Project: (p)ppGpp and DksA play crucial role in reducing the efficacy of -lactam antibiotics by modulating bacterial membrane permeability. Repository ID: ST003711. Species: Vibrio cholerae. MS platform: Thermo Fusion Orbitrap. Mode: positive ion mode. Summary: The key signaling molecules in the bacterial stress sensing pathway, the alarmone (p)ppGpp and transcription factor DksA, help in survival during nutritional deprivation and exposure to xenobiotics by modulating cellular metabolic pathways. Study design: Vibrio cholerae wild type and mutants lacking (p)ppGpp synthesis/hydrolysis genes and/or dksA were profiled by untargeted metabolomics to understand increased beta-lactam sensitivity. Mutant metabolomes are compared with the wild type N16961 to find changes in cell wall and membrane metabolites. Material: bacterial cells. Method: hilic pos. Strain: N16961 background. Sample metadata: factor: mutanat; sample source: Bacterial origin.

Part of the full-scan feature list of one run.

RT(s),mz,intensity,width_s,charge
787,508.6791,4.8e3,92,-
788,308.7719,6.4e3,238,-
788,239.1490,5.2e3,16,-
788,234.8913,5.1e3,18,-
788,306.2721,4.7e3,149,-
788,562.6274,4.4e3,34,-
790,97.1013,4.8e3,103,-
792,195.1227,8.5e3,22,-
794,203.0855,1.1e4,227,-
794,124.0244,9.4e3,76,-
794,584.6092,4.4e3,25,-
794,141.0911,4.3e3,21,-
799,197.0008,1.4e4,11,-
799,351.3300,4.9e3,41,-
801,165.0509,3.2e4,463,-
801,584.9330,2.7e4,9,-
801,603.9276,2.1e4,20,-
801,155.9743,1.7e4,11,-
801,561.9172,1.6e4,11,-
801,626.9433,1.4e4,9,-
801,566.9224,1.1e4,14,-
801,199.0012,7.8e3,22,-
801,585.9173,7.2e3,9,-
801,226.1591,5.8e3,25,-
803,263.2489,7.5e3,16,-
803,248.2302,4.7e3,114,-
805,280.9497,5.4e3,278,-
806,188.1281,4.6e3,53,-
808,340.6857,4.2e3,53,-
810,402.6680,5.5e3,268,-
810,434.7466,4.5e3,66,-
812,442.6550,4.6e3,62,-
814,141.0053,5.5e3,303,-
814,408.7410,4.5e3,85,-
817,185.1172,4.4e3,121,-
817,460.6263,4.3e3,58,-
819,263.2492,8.7e3,18,-
819,167.0485,6.0e3,242,-
819,270.8105,4.8e3,60,-
822,276.2533,6.3e3,9,-
822,374.7439,4.7e3,36,-
824,142.0350,1.5e4,435,-
824,131.0816,1.3e4,751,-
824,199.2057,1.0e4,656,-
824,98.9190,5.2e3,89,-
828,175.1329,9.8e3,55,-
828,176.0929,5.2e3,37,-
828,364.3423,4.8e3,69,-
828,186.0431,4.3e3,60,-
828,608.6354,4.2e3,21,-
829,320.2797,4.8e3,27,-
831,123.0846,4.3e3,11,-
833,115.0948,4.6e4,385,-
833,314.7876,7.9e3,305,-
833,127.0867,4.3e3,19,-
835,263.2492,8.4e3,14,-
835,262.9780,6.4e3,360,-
835,219.1744,4.8e3,48,-
835,610.6331,4.8e3,44,-
835,153.0911,4.7e3,14,-
835,482.6555,4.3e3,28,-
837,252.9189,5.3e3,71,-
837,169.0374,5.0e3,263,-
837,179.1278,4.6e3,115,-
838,584.9330,1.7e4,9,-
838,195.1227,8.4e3,21,-
838,538.1628,6.4e3,34,-
838,235.1904,4.8e3,136,-
842,270.8849,6.3e3,96,-
842,144.1020,4.8e3,128,-
842,137.1073,4.8e3,32,-
842,151.1118,4.7e3,69,-
842,234.8913,4.5e3,18,-
842,236.8314,4.3e3,46,-
844,195.1227,9.6e3,9,-
844,197.0008,7.6e3,7,-
844,243.2319,4.4e3,66,-
845,272.2221,4.4e3,39,-
847,199.0390,1.3e4,504,-
847,183.0615,1.2e4,348,-
849,263.2493,8.9e3,41,-
849,141.0659,4.4e3,12,-
849,213.1485,4.2e3,16,-
851,572.6772,4.9e3,107,-
851,562.6273,4.6e3,67,-
851,252.8629,4.3e3,30,-
853,215.1254,5.3e3,57,-
854,180.1595,9.8e3,236,-
856,195.1225,8.1e3,11,-
856,209.1536,4.7e3,69,-
856,328.7356,4.5e3,28,-
858,173.0921,4.8e3,16,-
860,570.6797,5.3e3,62,-
861,158.9221,4.4e3,30,-
863,160.9014,5.7e4,129,-
863,310.8204,4.5e3,55,-
865,484.6528,5.9e3,57,-
865,376.7881,4.6e3,57,-
865,150.0267,4.5e3,44,-
865,239.2006,4.3e3,9,-
867,71.0857,1.5e4,419,-
867,252.8055,6.1e3,346,-
867,538.1626,5.9e3,115,-
868,195.1227,7.9e3,18,-
868,376.9291,4.2e3,32,-
870,603.9277,4.4e4,7,1
870,566.9223,1.6e4,7,-
870,286.7845,6.3e3,85,-
870,406.7436,5.9e3,78,-
870,286.7766,5.2e3,83,-
872,584.9330,3.5e4,7,1
872,561.9168,2.2e4,7,-
872,197.0008,2.1e4,9,-
872,626.9437,1.9e4,9,-
872,602.9441,6.6e3,32,-
872,126.0550,6.2e3,119,-
872,289.1412,5.7e3,124,-
874,294.7899,5.4e3,121,-
874,346.7405,4.2e3,37,-
876,352.7619,5.6e3,145,-
876,468.5818,4.3e3,57,-
876,253.1800,4.2e3,64,-
879,195.1227,6.5e3,14,-
881,429.0890,6.0e3,50,-
881,186.0430,4.6e3,19,-
883,239.2007,4.6e3,57,-
883,200.1839,4.3e3,32,-
884,155.9743,4.0e4,9,-
884,197.0008,2.8e4,9,-
884,621.9382,1.1e4,9,-
884,562.9178,7.2e3,35,-
884,601.9331,5.9e3,23,-
884,627.9451,5.9e3,11,-
886,173.9848,1.6e4,9,-
888,326.8514,4.8e3,162,-
888,188.1281,4.3e3,19,-
890,263.2493,9.7e3,58,-
892,315.2122,4.9e3,71,-
892,310.8204,4.8e3,16,-
895,434.7467,5.9e3,101,-
895,306.7402,4.3e3,43,-
895,158.9220,4.3e3,30,-
897,195.1227,8.1e3,16,-
897,684.5656,4.2e3,27,-
899,166.0518,6.7e3,145,-
899,424.6969,6.2e3,321,-
899,280.2758,5.2e3,7,-
899,351.3299,4.7e3,110,-
899,466.1486,4.5e3,51,-
899,157.0860,4.3e3,43,-
900,610.6328,5.1e3,28,-
900,484.0764,4.7e3,66,-
902,157.1336,4.6e3,133,-
906,294.2914,5.4e3,32,-
906,572.6772,4.4e3,82,-
907,115.0885,4.3e3,34,-
909,195.1228,8.4e3,19,-
911,248.7814,4.6e3,103,-
913,139.1482,1.1e4,735,-
913,104.0707,7.8e3,394,-
913,114.0663,6.1e3,378,-
913,151.1118,5.1e3,60,-
913,243.2320,4.9e3,50,-
913,191.1278,4.6e3,18,-
915,113.0710,5.2e3,278,-
915,326.8515,5.0e3,108,-
915,280.2759,4.9e3,20,-
920,146.0812,7.1e3,326,-
920,286.2378,7.0e3,135,-
920,374.7438,4.6e3,25,-
920,186.0431,4.3e3,27,-
922,289.2738,3.0e4,774,-
922,98.9190,4.5e3,121,-
922,171.1016,4.3e3,27,-
923,175.1635,2.5e4,218,-
923,175.1329,1.2e4,159,-
923,484.6530,4.9e3,135,-
923,310.8203,4.6e3,94,-
925,253.2162,5.8e3,66,-
925,345.0871,5.5e3,41,-
927,195.1227,8.2e3,11,-
927,562.6274,4.4e3,18,-
927,237.1849,4.3e3,16,-
927,610.6330,4.2e3,35,-
929,136.0758,8.1e3,48,-
929,284.8054,4.8e3,34,-
929,137.1074,4.3e3,30,-
931,185.1172,6.3e3,41,-
931,253.1799,4.3e3,73,-
932,611.1848,5.1e3,530,-
934,368.8620,4.9e3,353,-
934,392.6518,4.5e3,12,-
934,392.2878,4.3e3,57,-
936,153.0910,4.6e3,110,-
936,170.1288,4.3e3,85,-
936,270.8849,4.3e3,23,-
938,380.7069,4.6e3,19,-
939,99.1170,8.4e3,170,-
939,160.0455,6.5e3,101,-
939,566.9225,5.5e3,28,-
